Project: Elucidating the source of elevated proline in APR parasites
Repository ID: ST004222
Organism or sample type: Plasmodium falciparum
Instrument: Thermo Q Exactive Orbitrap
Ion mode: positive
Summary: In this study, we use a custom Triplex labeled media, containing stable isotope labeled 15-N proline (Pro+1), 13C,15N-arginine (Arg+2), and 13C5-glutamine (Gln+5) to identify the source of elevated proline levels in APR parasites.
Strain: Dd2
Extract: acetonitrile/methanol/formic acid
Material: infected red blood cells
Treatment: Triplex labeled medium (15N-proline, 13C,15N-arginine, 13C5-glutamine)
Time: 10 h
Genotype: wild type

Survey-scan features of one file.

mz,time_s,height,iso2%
158.050,19,5.0e5,-
82.045,19,3.6e5,-
158.007,19,3.4e5,-
214.007,21,1.3e6,-
214.052,21,4.0e5,-
83.049,21,2.0e5,-
158.048,21,3.8e5,-
214.121,22,1.0e6,-
158.021,22,6.0e5,-
101.071,22,3.8e5,-
159.024,22,2.7e5,-
86.060,22,2.7e5,-
214.107,22,2.6e5,-
158.037,22,2.6e5,-
141.045,22,2.4e5,-
214.115,22,2.3e5,-
77.037,22,2.3e5,-
161.026,22,2.1e5,-
163.133,23,1.2e6,-
143.959,23,7.0e5,-
107.070,23,4.3e5,-
140.996,23,3.9e5,-
126.066,23,3.4e5,-
89.060,23,2.6e5,-
262.074,23,2.3e5,-
121.966,23,2.3e5,-
116.071,23,2.2e5,-
149.941,23,2.2e5,-
123.056,23,2.1e5,-
170.097,23,1.8e5,-
111.056,23,1.7e5,-
139.988,23,1.0e6,-
184.986,23,9.9e5,-
138.996,23,7.1e5,-
171.149,23,6.9e5,-
141.984,23,4.4e5,-
186.981,23,3.5e5,-
124.040,23,2.3e5,-
263.082,23,1.9e5,-
88.051,23,1.8e5,-
